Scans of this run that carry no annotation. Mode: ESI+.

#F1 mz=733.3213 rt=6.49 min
[281.0571, 13] [295.0864, 6] [298.0821, 7] [299.0706, 36] [322.0994, 12] [340.0876, 5] [341.0905, 5] [348.0895, 7] [445.1303, 5] [463.1063, 7] [489.1783, 13] [504.1703, 6] [505.1719, 7] [506.1823, 100] [507.1864, 87] [508.1849, 38] [509.1987, 7] [524.1900, 24] [525.1929, 17] [526.1943, 10] [548.2191, 26] [549.2135, 5]

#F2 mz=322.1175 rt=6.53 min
[104.0488, 3] [106.0644, 2] [107.0567, 2] [114.0327, 3] [120.0496, 3] [130.0435, 2] [165.0698, 2] [190.0630, 2] [230.1017, 2] [258.0801, 2] [261.1020, 5] [262.1047, 3] [263.0850, 4] [287.0841, 9] [288.0864, 2] [303.1664, 1] [304.1080, 67] [305.1098, 22] [306.0874, 3] [307.0820, 2] [322.1203, 100]

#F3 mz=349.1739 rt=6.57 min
[96.0712, 13] [103.0600, 17] [104.0460, 14] [106.0445, 13] [121.0297, 34] [124.0655, 15] [134.0516, 14] [136.0880, 13] [147.0908, 41] [151.0717, 13] [152.0661, 12] [159.0946, 21] [283.1012, 13] [289.1119, 15] [291.1352, 15] [301.0762, 14] [303.1631, 13] [319.1090, 28] [330.1387, 22] [332.0397, 16] [347.1542, 25] [349.1729, 100]

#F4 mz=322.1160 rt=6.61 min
[104.0494, 2] [105.0381, 2] [110.0565, 1] [123.0758, 2] [259.0829, 2] [261.0943, 2] [262.1072, 2] [263.0997, 1] [287.0829, 9] [288.0859, 4] [303.1214, 1] [304.1069, 56] [305.1053, 14] [306.1082, 1] [322.1177, 100]

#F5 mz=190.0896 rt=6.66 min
[89.0394, 25] [91.0474, 28] [94.0641, 16] [103.0507, 100] [104.0522, 15] [105.0682, 60] [106.0210, 12] [106.0630, 12] [107.0487, 19] [110.0780, 13] [111.0772, 13] [116.0502, 25] [117.0663, 20] [120.0389, 20] [126.0619, 10] [128.0454, 11] [130.0629, 63] [131.0639, 16] [133.1096, 29] [146.0931, 13] [154.0558, 15] [172.0741, 26]

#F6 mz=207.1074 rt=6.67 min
[91.0441, 3] [102.0443, 3] [103.0515, 23] [104.0518, 9] [105.0571, 4] [106.0559, 3] [109.0513, 8] [115.0555, 6] [116.0490, 7] [117.0523, 8] [118.0597, 12] [120.0472, 5] [121.0743, 9] [128.0480, 15] [129.0507, 6] [130.0637, 100] [131.0697, 29] [136.0564, 5] [144.0799, 7] [145.0441, 5] [146.0949, 18] [172.0763, 15]

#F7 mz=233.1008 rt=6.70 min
[92.0459, 6] [106.0561, 16] [107.0111, 8] [107.0683, 6] [108.0656, 28] [109.0427, 6] [116.0494, 9] [117.0543, 7] [118.0628, 9] [119.0528, 9] [120.0395, 7] [122.0224, 11] [123.0342, 23] [133.0747, 100] [134.0695, 56] [135.0785, 6] [143.0612, 23] [151.0268, 9] [171.0546, 25] [217.0625, 24] [218.0739, 18] [219.0689, 6]

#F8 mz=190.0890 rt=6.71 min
[91.0480, 29] [92.0510, 11] [94.0612, 11] [96.0518, 12] [102.0442, 31] [103.0536, 100] [104.0437, 25] [105.0779, 55] [110.0577, 10] [115.0497, 32] [118.0728, 19] [119.0697, 14] [120.0404, 8] [127.0384, 13] [129.0376, 11] [130.0711, 78] [131.0701, 27] [134.0995, 10] [142.0763, 9] [146.0657, 8] [154.0633, 14] [172.0914, 9]

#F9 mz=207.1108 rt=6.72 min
[91.0483, 5] [102.0434, 5] [103.0521, 26] [104.0503, 9] [109.0504, 5] [115.0558, 6] [117.0553, 8] [118.0598, 9] [120.0456, 4] [121.0734, 5] [128.0496, 18] [129.0465, 5] [130.0648, 100] [131.0699, 38] [132.0703, 4] [136.0576, 3] [144.0787, 7] [145.0460, 4] [146.0915, 20] [147.0918, 3] [154.0656, 6] [172.0758, 15]

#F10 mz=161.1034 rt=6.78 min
[92.0638, 15] [93.0521, 33] [102.0312, 20] [103.0469, 19] [104.0486, 99] [104.1302, 6] [105.0492, 45] [117.0542, 13] [118.0559, 14] [119.0484, 15] [120.0769, 88] [121.0788, 27] [131.0610, 26] [144.9821, 3] [145.0717, 78] [147.0896, 11] [161.1039, 100]

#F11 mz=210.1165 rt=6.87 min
[91.0507, 76] [92.0551, 13] [95.0455, 16] [103.0551, 3] [105.0677, 4] [107.0480, 26] [108.0553, 10] [109.0628, 3] [115.0540, 5] [119.0480, 70] [120.0498, 8] [123.0798, 3] [135.0378, 3] [136.0492, 9] [151.0762, 100] [152.0829, 6]

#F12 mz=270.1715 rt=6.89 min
[91.0506, 5] [92.0354, 3] [95.0571, 4] [103.0282, 5] [107.0580, 3] [109.0767, 5] [110.0560, 4] [113.0307, 4] [120.0477, 5] [124.1107, 4] [126.0411, 4] [133.0957, 3] [137.1143, 4] [154.0630, 3] [167.0719, 5] [186.1135, 3] [195.0884, 4] [251.1114, 4] [252.0438, 3] [254.0820, 4] [268.1201, 5] [270.1687, 100]

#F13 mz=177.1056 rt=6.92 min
[91.0535, 12] [92.0504, 39] [95.0827, 38] [103.0500, 100] [105.0748, 63] [107.0540, 69] [109.0882, 33] [112.0310, 29] [115.0497, 63] [116.0436, 48] [120.0749, 30] [129.0596, 30] [130.0620, 39] [131.0461, 39] [132.0715, 35] [133.0341, 33] [134.0561, 44] [138.0853, 32] [145.0992, 30] [177.1089, 45]

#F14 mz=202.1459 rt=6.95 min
[91.0504, 20] [94.0655, 11] [95.0624, 15] [96.0799, 31] [97.9865, 13] [98.0899, 100] [104.0501, 37] [106.0648, 12] [108.0461, 16] [112.0680, 17] [115.0502, 12] [117.0594, 43] [118.0608, 23] [119.0740, 12] [120.0806, 15] [123.1127, 15] [129.0618, 14] [132.0698, 14] [142.0643, 15] [144.0870, 15] [145.0700, 15] [158.1148, 12]

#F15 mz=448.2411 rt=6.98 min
[121.0259, 2] [128.1069, 4] [147.0924, 4] [288.1389, 3] [299.1715, 6] [312.0934, 2] [314.1898, 5] [315.1768, 2] [316.2030, 100] [317.2012, 26] [429.1899, 3] [430.1566, 3] [431.1803, 4] [446.1788, 4] [448.2384, 34]

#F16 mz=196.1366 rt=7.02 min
[93.0543, 21] [94.0620, 86] [95.0662, 11] [97.0326, 3] [103.0522, 8] [106.0666, 4] [109.0506, 3] [110.0557, 5] [113.0395, 3] [120.0712, 4] [122.0578, 100] [123.0593, 11] [124.9030, 3] [130.0634, 6] [134.0783, 4] [135.0756, 4] [143.0566, 3] [160.1152, 4] [163.0993, 3] [164.0169, 3] [178.1253, 5] [184.0667, 4]

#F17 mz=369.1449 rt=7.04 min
[87.0512, 40] [108.0765, 32] [113.0242, 62] [121.0641, 70] [123.0778, 40] [136.0473, 38] [145.0926, 33] [262.0712, 60] [272.0998, 35] [277.1180, 49] [280.1262, 44] [292.1016, 34] [298.1645, 33] [305.1505, 100] [321.1079, 80] [324.0982, 33] [327.1134, 41] [335.1522, 42] [337.0528, 36] [350.2225, 46] [351.1359, 36] [351.2378, 34]

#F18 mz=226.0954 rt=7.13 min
[91.0507, 100] [92.0537, 11] [108.0480, 12] [127.0528, 2] [162.0960, 14]

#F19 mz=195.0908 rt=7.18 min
[89.0301, 7] [90.0299, 5] [91.0485, 22] [93.0473, 6] [94.0589, 12] [108.0466, 7] [112.0774, 4] [114.0424, 5] [115.0513, 100] [116.0587, 19] [117.0395, 7] [118.0511, 13] [128.0513, 8] [129.0708, 4] [132.0671, 7] [134.0822, 6] [140.0551, 7] [150.0386, 5] [154.0229, 8] [158.0581, 5] [167.0837, 6] [195.0898, 4]

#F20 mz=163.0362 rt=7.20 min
[65.9603, 15] [89.0321, 19] [91.0489, 90] [91.1187, 6] [92.0470, 18] [94.0574, 21] [95.0299, 100] [104.0651, 21] [104.9681, 12] [106.0596, 33] [107.9469, 7] [108.0383, 34] [116.1375, 6] [118.0708, 29] [119.0591, 23] [120.0452, 87] [121.0651, 28] [126.0545, 26] [133.0551, 25] [135.0605, 22] [136.0721, 49] [146.0622, 72]

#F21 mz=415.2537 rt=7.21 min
[91.0488, 12] [103.0470, 10] [106.0574, 18] [107.0398, 10] [117.0552, 16] [118.0650, 36] [120.0536, 12] [121.0598, 18] [128.0576, 10] [130.0643, 94] [131.0732, 100] [132.0744, 18] [144.0805, 11] [146.0852, 37] [147.0992, 16] [148.0729, 17] [154.0643, 19] [155.0566, 11] [162.1005, 10] [190.0866, 25] [265.1136, 9] [413.1426, 13]

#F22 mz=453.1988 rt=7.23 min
[92.0493, 7] [130.0394, 7] [253.0873, 10] [260.0708, 7] [269.0836, 7] [271.0746, 7] [273.0738, 7] [289.0908, 9] [290.0868, 7] [292.0958, 7] [313.1496, 7] [317.0767, 7] [319.1703, 11] [321.1392, 9] [379.1252, 7] [418.1034, 8] [420.1644, 9] [434.1913, 9] [437.2029, 9] [438.1514, 10] [451.1726, 15] [453.2034, 100]

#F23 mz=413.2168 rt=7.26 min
[103.0545, 4] [104.0492, 6] [105.0662, 4] [106.0582, 4] [117.0628, 5] [118.0640, 10] [120.0410, 8] [129.0578, 4] [130.0644, 75] [131.0715, 100] [132.0706, 6] [144.0811, 15] [146.0945, 38] [147.1045, 5] [148.0864, 2] [154.0657, 20] [159.0657, 2] [162.0812, 4] [172.0764, 41] [173.0806, 3] [190.0878, 15] [207.1154, 11]

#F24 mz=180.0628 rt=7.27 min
[90.0072, 14] [93.0579, 16] [94.0238, 36] [104.0419, 14] [106.0426, 18] [109.0479, 30] [113.0360, 17] [115.0550, 100] [116.0494, 17] [121.0724, 12] [130.0237, 11] [136.0508, 26] [137.0371, 13] [148.1102, 12] [152.0367, 17] [160.0719, 10] [165.1139, 3]

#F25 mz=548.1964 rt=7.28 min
[111.0507, 43] [122.0729, 57] [126.0345, 55] [261.1197, 100] [272.1194, 42] [280.0983, 58] [281.0791, 57] [286.1499, 42] [287.0301, 60] [288.0890, 64] [291.0733, 40] [296.0630, 41] [301.1304, 42] [302.1446, 52] [341.1024, 48] [345.1651, 41] [352.0280, 42] [457.2685, 44] [474.0721, 62] [514.1368, 59] [530.2471, 59] [546.1579, 75]

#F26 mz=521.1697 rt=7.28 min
[103.0540, 4] [114.0530, 8] [120.0793, 59] [121.0820, 5] [131.0467, 3] [170.0727, 4] [261.1242, 100] [262.1273, 18]

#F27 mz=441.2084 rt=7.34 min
[91.0500, 22] [118.0617, 100] [137.0603, 13] [146.0927, 21] [147.0911, 45] [150.0553, 12] [163.0799, 17] [271.1042, 11] [277.0874, 17] [279.1321, 24] [294.1282, 21] [306.3004, 13] [309.1530, 43] [310.1710, 14] [364.1384, 22] [365.1130, 14] [380.1109, 13] [386.1044, 14] [422.1694, 13] [423.1021, 21] [426.1420, 13] [439.1813, 32]

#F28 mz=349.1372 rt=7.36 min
[96.0737, 2] [123.0479, 2] [247.1092, 4] [289.1192, 7] [307.1289, 100] [308.1309, 16] [332.1207, 5]

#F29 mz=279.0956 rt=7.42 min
[104.0486, 4] [107.0440, 4] [108.0230, 5] [113.0286, 4] [118.0618, 3] [120.0576, 3] [123.0316, 4] [136.0358, 3] [150.0360, 3] [151.0301, 4] [178.0525, 2] [193.0660, 5] [261.0872, 7] [262.0885, 100] [263.0905, 11] [277.1171, 3] [279.0964, 71]

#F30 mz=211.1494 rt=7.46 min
[97.0571, 9] [98.0545, 36] [108.0772, 8] [109.0099, 6] [109.0835, 10] [110.0620, 14] [113.0655, 8] [114.0897, 100] [115.0539, 22] [125.0667, 12] [127.0816, 14] [137.0741, 16] [138.1259, 41] [139.1280, 8] [140.0433, 7] [153.0668, 5] [154.0699, 25] [155.1505, 8] [166.1171, 6] [183.1513, 16] [195.0851, 5] [211.1504, 15]

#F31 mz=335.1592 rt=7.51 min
[95.0461, 1] [96.0764, 2] [108.0449, 2] [110.0552, 1] [118.0682, 1] [119.0743, 1] [120.0713, 1] [123.0584, 2] [124.0620, 2] [130.0625, 1] [135.0356, 1] [138.0518, 1] [144.0754, 1] [150.0564, 2] [247.1077, 7] [248.1064, 1] [273.1197, 1] [313.0972, 1] [316.1492, 1] [317.1418, 2] [333.0951, 1] [335.1589, 100]

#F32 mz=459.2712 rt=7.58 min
[105.0643, 37] [117.0693, 20] [148.0341, 55] [261.0783, 18] [267.0905, 23] [268.1002, 100] [270.1615, 52] [279.1221, 56] [287.0974, 19] [311.1073, 42] [325.1367, 19] [327.1595, 27] [332.1066, 30] [339.1285, 18] [362.0611, 19] [363.0804, 20] [413.1050, 18] [421.2583, 22] [424.1345, 40] [430.1577, 23] [442.1049, 20] [457.1771, 70]

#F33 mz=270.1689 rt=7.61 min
[91.0506, 100] [92.0566, 5] [95.0553, 3] [100.0715, 5] [102.0751, 3] [103.0494, 14] [104.0660, 4] [105.0355, 4] [112.0687, 3] [115.0548, 21] [117.0679, 16] [120.0416, 11] [122.0564, 6] [129.0702, 6] [130.0652, 51] [131.0699, 8] [136.0722, 25] [155.0692, 5] [251.1134, 4] [253.0975, 5] [254.1605, 3] [268.1489, 6]

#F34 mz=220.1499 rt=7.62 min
[91.0541, 3] [93.0532, 3] [94.0609, 8] [98.0598, 6] [105.0272, 2] [107.0609, 22] [108.0626, 5] [117.0568, 3] [120.0723, 9] [125.0742, 4] [133.0701, 8] [134.0800, 4] [135.0910, 100] [136.0930, 10]

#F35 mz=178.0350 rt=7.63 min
[50.0430, 23] [89.0390, 18] [90.0424, 23] [91.0466, 58] [96.0435, 21] [103.0547, 21] [105.0584, 23] [106.0658, 23] [107.0479, 43] [109.0442, 22] [113.0358, 18] [115.0527, 100] [116.0529, 46] [117.0594, 98] [118.0639, 62] [120.0759, 40] [121.0539, 20] [131.0602, 17] [132.0596, 59] [136.0721, 17] [155.0995, 22] [160.0716, 27]

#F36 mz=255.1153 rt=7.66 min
[91.0463, 7] [101.0478, 4] [102.0853, 5] [103.0586, 4] [104.0470, 7] [105.0758, 4] [107.0655, 5] [108.0782, 7] [109.0761, 7] [115.0539, 54] [116.0617, 6] [122.0561, 6] [130.0667, 7] [141.0520, 8] [155.0605, 6] [168.0664, 6] [181.0827, 5] [182.0895, 11] [237.1009, 13] [238.1112, 5] [253.1351, 16] [255.1156, 100]

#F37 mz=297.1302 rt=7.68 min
[96.0378, 31] [103.0494, 55] [104.0518, 80] [105.0623, 39] [106.0728, 35] [115.0501, 88] [117.0555, 41] [118.0593, 67] [121.0719, 44] [125.0703, 71] [126.0781, 34] [128.0575, 31] [129.0470, 45] [130.0607, 35] [145.0841, 41] [146.0588, 58] [271.1485, 34] [278.1121, 37] [279.1091, 41] [281.0958, 100] [282.1313, 51] [295.1467, 82]

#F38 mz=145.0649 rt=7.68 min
[112.0361, 10] [113.0262, 100] [119.0715, 25]

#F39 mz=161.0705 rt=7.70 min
[56.9566, 16] [91.0433, 29] [93.0481, 20] [94.0727, 20] [103.0614, 20] [105.0623, 28] [106.0672, 24] [108.0416, 100] [108.9156, 8] [109.0468, 20] [117.0702, 56] [119.0546, 38] [120.0600, 35] [121.0350, 18] [130.0586, 24] [133.0710, 77] [134.0583, 60] [136.9921, 16] [137.8343, 12] [142.0494, 21] [145.0531, 13] [161.0668, 89]

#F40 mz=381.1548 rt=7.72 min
[111.0892, 4] [261.1094, 3] [263.0984, 3] [264.0908, 3] [277.1003, 4] [287.1108, 2] [289.1092, 4] [303.1255, 3] [305.1096, 4] [305.2266, 3] [320.1416, 28] [321.1303, 4] [337.1639, 100] [338.1678, 15] [346.0692, 3] [348.0931, 3] [363.1398, 5] [364.1277, 3] [365.1161, 3] [366.1235, 3] [379.1736, 10] [381.1547, 32]

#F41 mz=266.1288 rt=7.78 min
[91.0516, 3] [95.0803, 3] [96.0401, 4] [98.0314, 2] [103.0628, 3] [105.0452, 3] [107.0528, 3] [108.0365, 8] [110.0679, 2] [115.0506, 4] [117.0549, 6] [123.0781, 6] [127.0535, 4] [128.0559, 6] [130.0605, 2] [136.0097, 3] [144.0404, 3] [151.0756, 3] [154.0685, 9] [155.0576, 5] [181.0912, 3] [266.1264, 100]

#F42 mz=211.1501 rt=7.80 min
[94.0621, 7] [97.0481, 6] [98.0553, 100] [99.0640, 7] [108.0729, 10] [109.0846, 6] [110.0742, 4] [112.0245, 4] [113.0682, 6] [114.0916, 78] [115.0803, 6] [125.0700, 8] [127.0860, 9] [137.0750, 6] [138.1257, 32] [139.1294, 3] [140.0447, 5] [153.0673, 7] [154.0764, 13] [155.0795, 3] [155.1518, 6] [183.1529, 8]

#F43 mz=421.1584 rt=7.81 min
[93.0499, 3] [96.0692, 4] [98.0563, 28] [108.0805, 11] [110.0642, 10] [113.0737, 3] [114.0914, 100] [115.0909, 5] [122.0658, 3] [126.0924, 5] [127.0913, 7] [138.1251, 56] [139.1321, 5] [154.0722, 18] [155.1507, 12] [183.1497, 4] [211.1488, 26] [212.1508, 4] [282.0571, 4] [296.0743, 3] [419.1683, 5] [421.1632, 99]

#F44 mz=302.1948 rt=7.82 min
[94.0684, 7] [95.0209, 4] [102.0883, 10] [106.0264, 5] [121.0694, 5] [123.0555, 4] [128.0754, 5] [130.0652, 6] [136.0785, 5] [257.1160, 5] [266.0992, 6] [269.1015, 4] [272.1074, 4] [282.1328, 10] [283.1096, 31] [284.1280, 10] [285.0999, 10] [285.1769, 8] [286.1054, 8] [287.0981, 9] [300.1245, 10] [302.1935, 100]

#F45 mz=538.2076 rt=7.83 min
[254.0116, 25] [268.0595, 29] [292.1858, 25] [295.0159, 39] [310.0567, 100] [311.1056, 48] [327.1038, 82] [328.0839, 69] [329.0973, 52] [345.0327, 30] [346.1033, 24] [365.1527, 53] [369.0844, 49] [409.1628, 38] [424.1687, 24] [446.1660, 28] [474.1972, 58] [492.2081, 60] [519.2097, 25] [520.1774, 32] [536.3070, 33] [538.2011, 99]

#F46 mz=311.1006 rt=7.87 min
[91.0541, 9] [95.0377, 25] [96.0527, 9] [103.0501, 27] [106.0683, 9] [120.0458, 22] [121.0253, 10] [130.0636, 93] [134.0591, 100] [135.0611, 40] [136.0642, 9] [148.0390, 42] [149.0403, 11] [163.0688, 23] [263.1022, 15] [264.0763, 10] [267.0854, 11] [269.1338, 9] [293.1115, 10] [294.1351, 16] [295.0719, 17] [309.1413, 13]

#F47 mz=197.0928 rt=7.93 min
[91.0325, 8] [94.0230, 13] [97.0238, 8] [105.0457, 18] [108.0426, 13] [109.0510, 20] [114.0391, 13] [115.0530, 100] [122.0573, 8] [127.0477, 8] [128.0547, 29] [129.0578, 20] [130.0597, 22] [134.0596, 8] [135.0857, 9] [136.1133, 7] [140.0490, 28] [141.0562, 9] [145.0917, 9] [154.0648, 61] [155.0565, 13] [181.0765, 12]

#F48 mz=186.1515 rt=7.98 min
[91.0444, 6] [92.0560, 6] [99.0197, 4] [100.0824, 8] [105.0628, 12] [106.0703, 4] [107.0822, 22] [109.1002, 100] [110.1108, 5] [111.0978, 4] [115.0528, 16] [116.0592, 3] [122.1228, 2] [123.1084, 6] [124.0740, 6] [128.0607, 5] [130.0604, 6] [133.0924, 9] [144.0742, 5] [145.0634, 4]

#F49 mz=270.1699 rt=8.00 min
[91.0512, 31] [92.0527, 5] [93.0452, 2] [94.0632, 4] [98.0552, 3] [99.0377, 6] [106.0636, 8] [107.0821, 2] [108.0736, 3] [110.0566, 3] [114.0461, 3] [116.0459, 2] [118.0591, 3] [136.0638, 4] [137.0445, 2] [144.0625, 3] [147.0489, 2] [170.1030, 3] [253.1099, 4] [254.0946, 4] [268.1698, 2] [270.1678, 100]

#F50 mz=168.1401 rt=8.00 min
[91.0536, 30] [92.0526, 31] [95.0548, 10] [97.0711, 100] [104.0469, 45] [105.0686, 34] [107.0819, 79] [109.1024, 62] [110.1023, 39] [113.0913, 19] [114.0899, 47] [115.0579, 40] [116.0465, 20] [121.0883, 37] [124.1102, 22] [134.0512, 35] [138.1124, 32] [139.0980, 22]

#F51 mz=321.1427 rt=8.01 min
[107.0573, 9] [109.0852, 12] [120.0767, 18] [132.0603, 18] [147.0898, 100] [148.0933, 28] [166.0392, 8] [261.1170, 10] [262.1040, 11] [262.1953, 9] [277.1277, 16] [282.1230, 9] [283.1537, 13] [301.1546, 23] [302.1055, 20] [303.1133, 11] [303.2251, 7] [304.1408, 14] [305.0984, 17] [305.2276, 11] [306.0984, 10] [319.1498, 20]

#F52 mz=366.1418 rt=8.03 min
[92.0610, 15] [95.0439, 22] [106.0672, 26] [107.0561, 42] [110.0573, 17] [112.9950, 16] [120.0427, 25] [121.0573, 18] [130.0588, 72] [262.0887, 18] [277.1164, 49] [279.1226, 16] [286.0852, 20] [290.0890, 16] [291.0979, 26] [304.1278, 28] [305.1257, 40] [306.1131, 19] [316.1046, 16] [349.1350, 54] [350.1188, 21] [364.1627, 100]

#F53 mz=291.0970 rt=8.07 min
[94.0209, 7] [98.0604, 11] [103.0491, 22] [105.0433, 11] [107.0767, 7] [115.0582, 12] [117.0894, 7] [122.1317, 7] [125.0649, 7] [130.0695, 7] [131.0664, 13] [142.0690, 8] [148.0578, 8] [259.0936, 9] [260.1041, 10] [263.9901, 7] [271.1583, 7] [272.1104, 10] [273.0851, 100] [274.1050, 38] [275.1630, 13] [289.1201, 17]

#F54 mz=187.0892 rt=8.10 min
[89.0289, 52] [90.0283, 14] [91.0482, 23] [97.0683, 20] [102.0360, 68] [104.0318, 34] [107.0741, 24] [108.0772, 22] [109.0965, 56] [110.0958, 14] [115.0524, 100] [116.0560, 75] [117.0426, 23] [127.1284, 18] [129.0415, 16] [130.0533, 75] [131.0553, 21] [135.0629, 18] [144.0840, 43] [146.0661, 31] [158.0789, 21] [159.0291, 23]

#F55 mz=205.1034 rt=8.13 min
[92.0389, 31] [100.0807, 34] [102.0327, 46] [103.0437, 50] [104.0503, 65] [105.0436, 41] [116.0440, 38] [117.0456, 33] [119.0608, 38] [121.0754, 96] [122.0715, 41] [123.0890, 29] [123.1090, 32] [129.0420, 32] [130.0617, 100] [133.0979, 35] [142.1230, 36] [145.0390, 34] [160.0578, 33] [161.1103, 43] [173.0589, 61] [189.1317, 30]

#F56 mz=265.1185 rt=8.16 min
[89.0430, 13] [92.0396, 11] [94.0615, 12] [95.0503, 11] [102.0368, 16] [103.0493, 32] [104.0526, 32] [105.0541, 21] [106.0325, 35] [108.0734, 13] [116.0466, 26] [120.0751, 19] [122.0521, 20] [123.0682, 13] [132.0401, 21] [136.0648, 15] [143.0689, 18] [145.0793, 12] [161.0745, 12] [248.1731, 11] [263.1650, 31] [265.1159, 100]

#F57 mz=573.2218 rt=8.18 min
[254.0712, 7] [267.1211, 6] [288.1179, 7] [289.1203, 12] [290.1196, 5] [291.0922, 5] [317.1148, 9] [327.1240, 7] [340.1358, 9] [357.1429, 6] [359.1639, 11] [363.1053, 7] [366.1354, 5] [375.1501, 11] [376.1586, 100] [377.1677, 29] [386.1184, 6] [408.1589, 5] [427.1615, 5] [558.2061, 10] [571.2190, 8] [573.2156, 11]

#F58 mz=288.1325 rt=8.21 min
[91.0543, 5] [95.0624, 3] [105.0663, 4] [108.0595, 3] [115.0477, 4] [117.0543, 4] [118.0625, 4] [120.0466, 8] [125.0725, 30] [132.0416, 10] [133.0488, 3] [134.0550, 3] [146.0533, 3] [153.0901, 5] [268.1155, 15] [269.1182, 10] [270.0865, 4] [270.1530, 4] [271.1025, 3] [273.0917, 100] [277.0479, 3] [286.2134, 4]

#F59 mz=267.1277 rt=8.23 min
[91.0444, 47] [95.0453, 50] [102.0458, 94] [103.0459, 60] [104.0426, 74] [106.0218, 35] [108.0264, 35] [115.0511, 55] [116.0431, 66] [117.0578, 76] [118.0581, 36] [121.0511, 52] [130.0610, 55] [131.0851, 34] [132.0777, 37] [133.0509, 100] [144.0753, 47] [146.0579, 50] [148.0840, 42] [160.0813, 48] [175.0950, 61] [188.0658, 40]

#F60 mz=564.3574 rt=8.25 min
[133.0854, 9] [177.1092, 4] [265.1604, 5] [309.1874, 7] [327.1929, 6] [353.1045, 4] [353.2102, 3] [354.0625, 3] [356.0721, 7] [357.0623, 3] [371.2184, 4] [459.2762, 9] [460.2703, 3] [474.1824, 4] [503.3138, 7] [529.1663, 3] [529.3153, 4] [536.2101, 3] [547.3284, 100] [548.3341, 24] [549.3449, 6] [564.3552, 35]

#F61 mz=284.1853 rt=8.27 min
[84.0718, 2] [93.0534, 2] [102.0559, 1] [105.0640, 2] [107.0711, 2] [108.0823, 2] [110.1227, 1] [126.0931, 1] [130.0335, 2] [134.0577, 1] [142.1190, 1] [159.0956, 2] [167.0651, 1] [183.1138, 1] [191.1410, 1] [252.0720, 2] [265.0700, 5] [266.0754, 2] [267.1149, 45] [268.1162, 11] [282.1253, 2] [284.1848, 100]

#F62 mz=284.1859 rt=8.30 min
[84.0775, 4] [92.0540, 1] [103.0503, 4] [105.0453, 2] [106.0278, 1] [110.0501, 1] [115.0535, 2] [120.0328, 1] [121.0750, 1] [132.0405, 1] [140.0451, 1] [141.0466, 1] [167.0822, 1] [193.0820, 1] [206.0857, 1] [213.1301, 1] [256.1328, 2] [265.0658, 3] [266.1125, 1] [267.1111, 45] [268.1159, 8] [284.1851, 100]

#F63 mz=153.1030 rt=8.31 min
[86.0536, 46] [91.0462, 100] [106.0670, 36] [107.0842, 30] [107.9282, 41] [139.0742, 37]

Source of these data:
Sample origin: Bacteria (unidentified marine isolate)
MS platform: micrOTOF-Q II
This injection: extract: ethyl acetate; method: C18 reverse phase, ESI positive, micrOTOF-Q II; medium: A1 liquid medium; insecticidal activity class: C; material: bacterial culture extract
Data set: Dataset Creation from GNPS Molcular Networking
